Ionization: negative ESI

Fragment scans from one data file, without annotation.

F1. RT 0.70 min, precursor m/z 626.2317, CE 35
Mass	abundance
243.0532	2
247.1084	27
307.1350	5
318.0921	19
364.1619	4
405.1205	100
406.1241	9
462.1474	12
528.8816	2
529.1791	7
608.2174	4

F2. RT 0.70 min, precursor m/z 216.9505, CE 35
Mass	abundance
96.9798	2
198.9375	100

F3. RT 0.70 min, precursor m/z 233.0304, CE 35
Mass	abundance
96.9799	2
135.0437	100
136.0473	4
214.9134	16
215.0889	10

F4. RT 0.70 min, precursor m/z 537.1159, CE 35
Mass	abundance
439.1287	100
439.8604	17
440.1324	12

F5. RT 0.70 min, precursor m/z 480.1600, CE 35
Mass	abundance
161.0628	8
179.0752	61
220.1057	17
262.1203	21
263.1041	15
277.0615	15
300.0794	75
318.0917	29
379.1021	63
381.8332	10
382.0385	6
382.1743	27
382.8411	7
383.0188	18
383.1211	11
420.1333	7
421.1171	8
461.8079	6
462.1465	100
462.7647	14
462.8124	10
463.1501	9

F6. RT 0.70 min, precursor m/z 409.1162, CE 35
Mass	abundance
113.0369	2
161.0626	3
176.0749	15
247.0477	9
254.1042	7
255.1080	3
259.0488	11
274.0066	3
288.0233	3
311.1297	4
323.1240	100
391.1034	3
391.1367	4
391.9635	2

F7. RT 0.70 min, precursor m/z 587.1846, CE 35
Mass	abundance
254.0986	3
272.1109	10
304.0857	29
305.0894	3
306.1017	4
341.1373	3
376.1134	4
404.1472	6
407.1042	4
416.1660	5
422.1593	6
425.1163	100
426.1193	12
434.1783	9
448.1411	3
466.1530	30
488.8252	7
497.1431	11
500.1438	4
525.1781	3
543.1897	4
569.1708	3

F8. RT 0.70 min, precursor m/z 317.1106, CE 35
Mass	abundance
195.0510	2
282.0729	4
299.0994	100
300.1025	10

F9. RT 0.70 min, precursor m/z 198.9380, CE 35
Mass	abundance
78.9673	100
179.9023	7
180.0957	6
180.8998	3
180.9254	12

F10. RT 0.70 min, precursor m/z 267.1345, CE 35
Mass	abundance
130.0620	6
146.0849	26
154.0754	100
155.0791	4
164.0973	17
205.1278	10
208.0914	9
249.1220	4
250.0676	3

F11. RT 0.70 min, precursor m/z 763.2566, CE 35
Mass	abundance
221.0817	3
281.1085	2
323.1230	8
341.1351	45
342.1387	5
383.1495	30
384.1530	3
425.1638	5
503.2023	25
504.2059	5
545.2163	100
546.2201	16
587.2308	11
588.2343	3
601.1880	6
665.2692	5
703.2282	6
745.2425	9
746.2457	2

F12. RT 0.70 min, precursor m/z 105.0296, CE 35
Mass	abundance
57.0036	16
59.0196	100
73.0000	15
74.0318	15
75.0161	65
89.9864	11

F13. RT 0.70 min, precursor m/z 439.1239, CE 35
Mass	abundance
161.0573	2
179.0696	9
221.0842	3
259.0435	73
260.0472	5
277.0558	73
278.0594	5
318.1032	2
341.1376	100
342.1412	13
420.8611	6
421.1113	25
421.8425	2
422.1132	3

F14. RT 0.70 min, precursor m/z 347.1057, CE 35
Mass	abundance
95.0201	4
113.0323	100
114.0358	4
131.0447	4
143.0458	19
149.0569	2
161.0580	82
162.0616	4
310.8484	3
310.9531	2
311.1251	58
312.1289	5
328.8608	32
328.9651	7
329.1386	25
330.1420	3

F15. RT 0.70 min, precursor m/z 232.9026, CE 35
Mass	abundance
78.9578	4
143.0431	4
190.0311	2
214.8862	100
214.8994	21

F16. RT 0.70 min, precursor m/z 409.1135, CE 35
Mass	abundance
176.0722	14
193.0527	5
214.0916	5
232.1038	48
233.1078	4
247.0449	5
254.1014	12
255.1052	5
257.1380	4
259.0461	6
301.1317	19
302.1351	5
310.9865	4
311.1271	4
323.1214	100
340.1460	6
358.1583	24
376.1705	16
390.1328	14
390.9511	10
391.1358	7
392.1498	14

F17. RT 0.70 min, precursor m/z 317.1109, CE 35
Mass	abundance
299.0395	100
300.0247	5

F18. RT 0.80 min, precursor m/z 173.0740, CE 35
Mass	abundance
154.9725	100

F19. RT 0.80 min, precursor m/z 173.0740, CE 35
Mass	abundance
131.0346	4
154.9939	100

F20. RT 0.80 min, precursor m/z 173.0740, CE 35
Mass	abundance
154.9839	100

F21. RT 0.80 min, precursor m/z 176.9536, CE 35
Mass	abundance
79.0137	5
158.8752	100

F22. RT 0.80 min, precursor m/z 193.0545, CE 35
Mass	abundance
103.0180	100

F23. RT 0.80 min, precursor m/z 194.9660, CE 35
Mass	abundance
176.8815	100

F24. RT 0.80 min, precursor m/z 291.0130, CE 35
Mass	abundance
103.0032	3
132.0298	3
170.0455	2
193.0349	100
194.0383	5
203.0380	9
272.0887	7

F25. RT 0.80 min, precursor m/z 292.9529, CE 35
Mass	abundance
194.9312	100

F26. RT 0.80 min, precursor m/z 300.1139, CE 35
Mass	abundance
171.0521	4
282.0402	28
283.0028	100
284.0693	9

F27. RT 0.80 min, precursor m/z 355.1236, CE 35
Mass	abundance
113.0367	6
131.0490	4
175.0430	3
193.0551	100
194.0589	15
195.0600	2
258.0317	2
277.0845	3

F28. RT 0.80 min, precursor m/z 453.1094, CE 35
Mass	abundance
355.0237	100
355.9669	14
434.7056	2

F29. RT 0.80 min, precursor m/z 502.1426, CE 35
Mass	abundance
193.0348	10
290.0874	2
303.0720	4
308.0982	100
309.1014	8
401.0484	9
403.7991	5
403.9388	11
404.1666	9
404.9074	4
404.9447	6
405.0797	25
467.1416	2
485.1624	2

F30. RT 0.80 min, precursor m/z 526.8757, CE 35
Mass	abundance
428.0889	2
428.8148	100
